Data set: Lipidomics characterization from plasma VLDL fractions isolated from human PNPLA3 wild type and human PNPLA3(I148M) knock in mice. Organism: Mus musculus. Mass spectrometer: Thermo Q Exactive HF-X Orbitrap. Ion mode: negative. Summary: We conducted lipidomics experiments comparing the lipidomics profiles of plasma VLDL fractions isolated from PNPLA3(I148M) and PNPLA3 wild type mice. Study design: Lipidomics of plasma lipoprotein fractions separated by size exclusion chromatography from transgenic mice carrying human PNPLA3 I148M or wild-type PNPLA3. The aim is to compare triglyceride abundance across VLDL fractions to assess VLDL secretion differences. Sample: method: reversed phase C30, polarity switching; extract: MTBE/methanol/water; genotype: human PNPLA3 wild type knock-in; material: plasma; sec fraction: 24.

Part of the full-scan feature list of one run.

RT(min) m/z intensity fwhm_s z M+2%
0.11 299.9192 2.2e5 6 - -
0.11 303.9141 2.1e5 4 - -
0.11 390.8718 2.0e5 6 - -
0.11 207.8367 1.7e5 5 - -
0.24 249.0019 1.6e5 23 - -
0.41 348.8585 2.1e5 5 - -
0.41 215.8682 1.9e5 6 - -
0.41 248.9406 1.7e5 19 - -
0.41 212.8816 1.3e5 55 - -
0.41 390.8727 7.4e4 13 - -
0.41 303.9140 7.2e4 6 - -
0.44 224.9630 8.1e4 30 - -
0.51 250.9807 5.8e4 38 - -
0.56 248.9537 2.4e5 9 - -
0.56 568.8930 6.0e4 20 - -
0.57 390.8218 6.0e4 30 - -
0.59 339.9044 8.5e4 26 - -
0.59 384.9358 5.9e4 14 - -
0.69 249.0089 1.2e5 14 - -
0.72 250.1600 5.8e4 30 - -
0.74 346.8846 6.1e4 19 - -
0.75 210.8838 1.8e5 55 - -
0.75 222.8976 6.8e4 54 - -
0.78 472.9361 6.2e4 22 - -
0.80 424.8884 9.6e4 29 - -
0.81 314.9093 2.6e5 40 - -
0.81 562.8745 1.8e5 30 - -
0.81 249.1183 5.9e4 53 - -
0.84 248.9494 1.5e5 39 - -
0.84 224.9508 6.8e4 4 - -
0.84 312.0428 6.4e4 36 - -
0.86 378.9330 1.2e5 28 - -
0.89 337.9063 2.2e5 40 - -
0.89 369.8784 1.1e5 37 - -
0.89 265.0718 6.4e4 8 - -
0.90 304.9144 5.9e4 20 - -
0.93 281.0836 5.9e4 34 - -
0.98 262.9895 7.5e4 40 - -
0.99 224.9528 1.5e5 5 - -
0.99 268.8009 1.1e5 4 - -
0.99 270.7986 8.5e4 4 - -
0.99 322.9003 7.6e4 4 - -
0.99 844.9479 6.9e4 98 - -
1.01 229.9204 2.5e5 5 - -
1.01 238.9318 2.3e5 4 - -
1.01 231.9174 2.1e5 4 - -
1.01 316.9487 1.9e5 12 - -
1.01 333.8390 1.8e5 4 - -
1.01 316.9608 1.7e5 7 - -
1.01 241.9945 1.7e5 5 - -
1.01 269.8445 1.5e5 4 - -
1.01 213.8730 1.4e5 5 - -
1.01 218.9652 1.2e5 5 - -
1.01 315.8333 9.1e4 4 - -
1.01 222.8782 7.0e4 7 - -
1.02 349.9454 2.4e5 4 - -
1.02 225.8971 1.3e5 12 - -
1.02 458.9135 1.3e5 14 - -
1.02 351.9423 1.2e5 4 - -
1.02 296.8904 1.1e5 5 - -
1.02 474.9264 9.1e4 13 - -
1.02 260.9161 6.2e4 12 - -
1.04 249.0018 1.8e5 25 - -
1.04 492.8746 1.4e5 14 - -
1.04 528.8324 1.3e5 15 - -
1.04 460.9106 1.3e5 12 - -
1.04 306.9194 1.2e5 12 - -
1.04 462.9075 1.0e5 11 - -
1.04 530.8296 8.9e4 14 - -
1.05 494.8718 2.0e5 15 - -
1.05 374.9069 6.7e4 16 - -
1.07 289.1084 1.9e5 11 - -
1.07 226.9656 8.4e4 25 - -
1.07 526.8355 8.4e4 14 - -
1.08 244.9082 2.3e5 10 - -
1.08 246.9058 2.0e5 14 - -
1.08 241.1445 1.3e5 12 - -
1.08 498.8661 6.5e4 14 - -
1.08 512.8806 6.2e4 7 - -
1.10 248.9407 2.1e5 29 - -
1.10 365.1396 1.7e5 11 1 -
1.10 496.8689 1.3e5 14 - -
1.10 239.0671 6.3e4 12 - -
1.10 284.1139 5.8e4 9 - -
1.11 510.8833 1.3e5 13 - -
1.11 452.9232 8.1e4 12 - -
1.11 442.8945 6.5e4 10 - -
1.13 395.1504 1.1e5 12 - -
1.13 542.8491 1.1e5 13 - -
1.13 501.1926 7.3e4 8 - -
1.14 248.9451 1.8e5 9 - -
1.14 361.9156 1.6e5 12 - -
1.14 508.8879 1.3e5 15 - -
1.14 341.0952 1.2e5 9 - -
1.14 544.8455 8.3e4 12 - -
1.14 364.1564 8.3e4 9 - -
1.14 457.1663 8.3e4 7 - -
1.14 369.9472 7.8e4 4 - -
1.14 257.0824 7.8e4 8 - -
1.14 371.9443 5.9e4 7 - -
1.16 351.1243 2.4e5 10 1 -
1.16 211.0973 1.6e5 12 - -
1.16 441.1713 1.1e5 7 - -
1.16 471.1820 9.9e4 8 - -
1.16 238.0724 7.5e4 5 - -
1.17 229.0870 1.6e5 9 - -
1.17 239.0924 1.5e5 9 - -
1.17 237.0758 7.9e4 10 - -
1.17 228.1601 7.5e4 8 - -
1.18 623.2451 2.4e5 11 1 -
1.18 335.1294 2.2e5 10 - -
1.18 525.1536 1.4e5 12 - -
1.18 248.9494 1.3e5 16 - -
1.18 384.9359 9.2e4 23 - -
1.18 225.0073 6.2e4 13 - -
1.18 247.7944 5.8e4 25 - -
1.20 285.0771 2.5e5 9 - -
1.20 359.9186 1.6e5 10 - -
1.20 281.0837 1.0e5 21 - -
1.20 255.0663 6.7e4 12 - -
1.20 439.1558 6.6e4 12 - -
1.20 568.8929 6.4e4 36 - -
1.20 249.9639 6.4e4 7 - -
1.21 447.1353 2.3e5 9 1 -
1.21 419.1116 2.2e5 12 - -
1.21 729.2868 1.1e5 18 1 -
1.21 429.9834 7.0e4 7 - -
1.21 334.1457 5.8e4 10 - -
1.23 333.1138 1.4e5 12 - -
1.23 526.1570 6.4e4 5 - -
1.24 472.9337 7.1e4 30 - -
1.26 249.0039 2.0e5 19 - -
1.26 213.0555 1.3e5 10 - -
1.26 258.0776 6.9e4 10 - -
1.26 261.1348 6.8e4 11 - -
1.26 343.9952 5.9e4 28 - -
1.29 324.9685 9.1e4 10 - -
1.29 295.1554 8.8e4 10 - -
1.30 322.9709 1.4e5 9 - -
1.30 253.1447 1.3e5 12 - -
1.30 275.8797 6.1e4 9 - -
1.32 209.1543 1.1e5 8 - -
1.32 250.9806 7.4e4 30 - -
1.32 248.8294 7.1e4 65 - -
1.33 201.1130 1.6e5 8 - -
1.35 224.8033 8.8e4 91 - -
1.35 248.7300 7.2e4 35 - -
1.36 309.1713 2.5e5 10 - -
1.36 272.8988 5.9e4 19 - -
1.38 333.0773 1.2e5 7 - -
1.39 236.1055 1.1e5 9 - -
1.42 221.1543 8.5e4 10 - -
1.42 215.0511 6.5e4 7 - -
1.44 239.1290 2.5e5 8 - -
1.44 248.9404 1.5e5 11 - -
1.44 356.0755 1.2e5 6 - -
1.45 248.8503 1.0e5 6 - -
1.45 226.8008 7.0e4 30 - -
1.45 261.1205 6.5e4 26 - -
1.45 390.8715 5.9e4 13 - -
1.47 409.1086 2.3e5 8 1 -
1.47 256.9553 1.2e5 141 - -
1.48 249.0089 1.1e5 18 - -
1.48 317.0823 7.5e4 10 - -
1.48 446.9064 6.6e4 28 - -
1.50 523.1015 1.7e5 9 1 -
1.50 282.0984 8.8e4 9 - -
1.50 212.9648 6.4e4 22 - -
1.51 248.9421 2.0e5 14 - -
1.53 222.8976 1.0e5 50 - -
1.54 221.8005 1.3e5 28 - -
1.54 225.7955 1.1e5 55 - -
1.59 223.7979 1.7e5 111 - -
1.59 235.9192 6.0e4 131 - -
1.60 239.0671 6.2e4 21 - -
1.62 293.1402 8.3e4 6 - -
1.65 249.2140 6.2e4 7 - -
1.66 298.1567 1.1e5 13 - -
1.66 289.0875 1.1e5 6 - -
1.68 249.0028 1.7e5 12 - -
1.68 224.9520 9.7e4 21 - -
1.75 229.0504 5.9e4 15 - -
1.77 227.0281 7.2e4 137 - -
1.78 248.8966 2.4e5 4 - -
1.78 229.0080 7.0e4 184 - -
1.78 656.8221 5.8e4 14 - -
1.80 230.9559 8.9e4 145 - -
1.83 248.9537 2.5e5 7 - -
1.83 249.0063 1.9e5 8 - -
1.83 248.9447 1.7e5 10 - -
1.86 272.8989 6.5e4 28 - -
1.87 212.8817 1.7e5 130 - -
1.92 229.0508 5.9e4 7 - -
1.93 248.9432 2.1e5 7 - -
1.93 249.0046 1.7e5 7 - -
1.99 250.1603 6.2e4 57 - -
2.01 378.9329 1.5e5 166 - -
2.02 272.8988 6.8e4 18 - -
2.02 248.8296 6.3e4 25 - -
2.02 212.9647 6.1e4 58 - -
2.07 508.8932 5.8e4 33 - -
2.08 339.9045 2.0e5 198 - -
2.08 224.8951 5.9e4 93 - -
2.11 249.1180 6.4e4 70 - -
2.13 446.9063 9.3e4 9 - -
2.13 283.1915 7.7e4 13 - -
2.16 248.9372 9.6e4 32 - -
2.17 248.9494 1.5e5 29 - -
2.19 362.8759 7.1e4 58 - -
2.19 250.9806 6.2e4 14 - -
2.23 582.9089 6.6e4 31 - -
2.23 249.9640 6.3e4 7 - -
2.26 244.0553 5.8e4 42 - -
2.29 612.3316 1.4e5 8 1 -
2.31 524.2788 1.5e5 13 - -
2.31 227.9065 8.9e4 103 - -
2.43 249.0057 2.0e5 32 - -
2.43 552.2738 9.9e4 11 - -
2.44 380.9310 6.9e4 46 - -
2.44 272.8988 6.4e4 45 - -
2.49 236.9296 8.8e4 22 - -
2.50 225.9083 1.1e5 100 - -
2.52 248.7300 7.7e4 20 - -
2.53 500.2793 9.7e4 6 - -
2.55 485.1400 1.0e5 9 - -
2.56 528.2734 6.0e4 4 - -
2.56 229.0505 5.9e4 24 - -
2.58 249.0097 1.2e5 12 - -
2.59 556.8707 6.2e4 5 - -
2.62 248.9430 2.1e5 23 - -
2.62 250.9806 6.5e4 13 - -
2.62 248.8275 6.0e4 14 - -
2.65 264.1610 8.4e4 17 - -
2.67 346.9970 6.2e4 37 - -
2.68 331.9730 7.2e4 12 - -
2.70 390.8218 6.6e4 73 - -
2.74 224.9520 9.4e4 16 - -
2.79 248.9445 1.9e5 7 - -
2.82 458.8948 6.2e4 53 - -
2.85 249.0020 2.0e5 17 - -
2.85 224.9481 9.4e4 23 - -
2.88 424.8885 1.4e5 174 - -
2.88 357.9045 1.0e5 43 - -
2.88 392.8198 9.0e4 86 - -
2.89 249.0067 1.9e5 7 - -
2.92 396.8915 6.0e4 21 - -
2.95 586.8379 6.3e4 7 - -
2.98 339.2003 2.1e5 22 - -
2.98 346.8840 7.1e4 12 - -
2.99 534.9314 7.1e4 62 - -
2.99 249.1175 5.9e4 15 - -
3.02 340.2036 6.5e4 10 - -
3.04 262.9895 6.0e4 9 - -
3.07 248.9445 1.8e5 18 - -
3.07 249.2138 6.7e4 7 - -
3.08 248.7302 7.9e4 22 - -
3.12 248.9494 1.6e5 10 - -
3.12 248.8304 7.7e4 36 - -
3.13 522.9101 6.4e4 82 - -
3.16 236.9295 7.5e4 20 - -
3.16 608.3191 7.1e4 13 - -
3.16 542.8531 5.9e4 23 - -
3.17 480.3100 2.1e5 10 1 -
3.17 224.9481 9.3e4 7 - -
3.20 514.8942 7.3e4 26 - -
3.20 249.1165 6.3e4 27 - -
3.22 249.9638 7.1e4 9 - -
3.23 390.8217 6.8e4 32 - -
3.23 316.0961 6.7e4 28 - -
3.23 556.8711 6.1e4 25 - -
3.27 272.0506 6.1e4 28 - -
3.28 247.1054 7.3e4 62 - -
3.31 452.2791 1.2e5 9 - -
3.31 244.0554 6.3e4 26 - -
3.33 369.8784 1.7e5 127 - -
3.33 602.8541 8.6e4 20 - -
3.33 371.1190 8.5e4 30 - -
3.33 576.8826 6.6e4 61 - -
3.33 229.0508 6.2e4 8 - -
3.34 641.3785 1.2e5 9 - -
3.36 513.3695 2.3e5 10 1 -
3.36 616.8701 8.1e4 14 - -
3.36 272.8986 5.9e4 23 - -
3.37 238.0080 1.3e5 257 - -
3.37 249.9637 8.5e4 11 - -
3.37 371.8762 8.4e4 128 - -
3.39 248.7298 8.2e4 8 - -
3.39 242.1765 6.0e4 29 - -
3.40 249.0407 2.5e5 7 - -
3.40 590.8977 6.9e4 54 - -
3.43 251.0917 6.5e4 18 - -
3.45 346.9973 8.4e4 15 - -
3.45 506.8722 6.9e4 24 - -
3.47 212.9789 7.1e4 63 - -
3.51 262.9896 6.1e4 34 - -
3.53 484.3327 1.2e5 9 - -
3.53 540.9234 6.7e4 33 - -
3.54 249.9640 7.3e4 8 - -
3.54 554.9396 6.3e4 7 - -
3.56 248.9493 1.6e5 24 - -
3.57 728.4367 7.5e4 8 - -
3.60 224.8033 5.9e4 35 - -
3.62 248.8293 8.1e4 53 - -
3.62 356.9140 6.0e4 54 - -
3.63 248.9408 2.3e5 45 - -
3.65 350.2706 1.8e5 8 - -
3.66 331.9731 6.3e4 28 - -
3.68 249.0092 1.1e5 17 - -
3.69 224.9488 8.7e4 12 - -
3.74 285.9091 7.7e4 89 - -
3.75 610.8429 8.9e4 33 - -
3.77 844.9485 7.6e4 52 - -
3.77 212.9648 7.1e4 61 - -
3.78 248.9281 5.8e4 10 - -
3.81 426.8863 7.6e4 57 - -
3.84 356.8882 7.1e4 199 - -
3.84 230.9560 6.8e4 19 - -
3.86 248.7305 9.2e4 33 - -
3.89 249.0055 2.5e5 9 - -
3.89 680.4151 1.3e5 13 - -
3.92 248.9450 2.0e5 7 - -
3.93 235.9192 6.0e4 76 - -
3.95 844.9480 7.2e4 28 - -
3.96 248.9400 2.1e5 6 - -
3.96 554.3468 7.4e4 12 - -
3.98 249.2134 6.0e4 6 - -
3.99 249.0026 2.3e5 7 - -
4.01 249.1164 7.0e4 17 - -
4.02 316.0962 7.1e4 12 - -
4.02 380.9310 6.9e4 48 - -
4.05 285.9091 6.7e4 39 - -
4.08 658.8200 7.7e4 20 - -
4.08 250.1601 7.2e4 112 - -
4.08 247.7949 6.8e4 31 - -
4.09 249.0060 2.2e5 5 - -
4.09 362.8759 7.1e4 78 - -
4.09 248.8273 7.0e4 24 - -
4.12 249.1190 7.6e4 8 - -
4.12 584.8404 6.1e4 11 - -
4.12 371.1191 5.9e4 25 - -
4.14 480.9609 6.9e4 31 - -
4.14 638.8130 6.2e4 24 - -
4.15 250.9806 7.6e4 79 - -
4.15 486.9522 6.7e4 85 - -
4.17 508.8928 8.1e4 39 - -
4.18 224.9516 9.8e4 12 - -
4.18 571.8938 6.4e4 4 - -
4.18 244.0555 6.3e4 33 - -
4.21 346.9973 7.0e4 9 - -
4.23 456.8980 8.5e4 75 - -
4.23 242.1765 7.1e4 7 - -
4.23 248.8306 6.5e4 19 - -
4.29 460.8919 6.1e4 24 - -
4.30 272.0509 6.0e4 14 - -
4.32 338.2708 1.9e5 7 - -
4.35 248.7304 8.0e4 11 - -
4.35 472.9110 7.0e4 4 - -
4.36 249.0102 9.3e4 7 - -
4.38 224.8033 5.8e4 22 - -
4.41 248.9407 2.4e5 5 - -
4.41 634.8808 6.2e4 16 - -
4.41 250.9806 5.9e4 25 - -
4.42 249.0017 2.1e5 5 - -
4.44 346.8841 6.0e4 6 - -
4.45 230.9560 8.5e4 60 - -
4.47 249.0398 1.1e5 5 - -
4.47 569.3656 9.7e4 13 - -
4.47 346.9970 8.0e4 9 - -
4.47 556.8709 7.5e4 16 - -
4.47 470.9129 7.2e4 22 - -
4.47 573.8911 7.0e4 11 - -
4.47 229.0505 6.6e4 10 - -
4.47 844.9479 6.5e4 10 - -
4.47 212.9790 5.9e4 30 - -
4.48 588.8352 8.3e4 77 - -
4.48 490.8588 6.0e4 21 - -
4.53 224.9526 8.6e4 10 - -
4.53 590.8980 7.6e4 29 - -
4.57 326.2703 1.1e5 11 - -
4.57 534.9312 7.8e4 128 - -
4.59 224.9488 1.1e5 36 - -
4.59 316.0962 6.5e4 12 - -
4.60 548.8828 7.1e4 28 - -
4.60 235.9192 6.5e4 85 - -
4.60 248.9328 5.7e4 16 - -
4.63 242.1765 6.2e4 21 - -
4.63 632.8830 6.0e4 10 - -
4.64 490.8586 6.0e4 4 - -
4.69 616.8697 9.4e4 33 - -
4.69 331.9731 6.9e4 13 - -
4.70 694.4307 8.6e4 13 - -
4.70 348.8826 6.4e4 23 - -
4.72 249.0056 2.6e5 36 - -
4.72 248.9450 2.4e5 25 - -
4.73 248.8295 8.5e4 20 - -
4.73 346.8847 6.6e4 10 - -
4.75 226.9655 7.2e4 112 - -
4.75 249.1196 7.1e4 18 - -
4.76 236.9297 1.1e5 17 - -
4.78 222.8976 6.3e4 15 - -
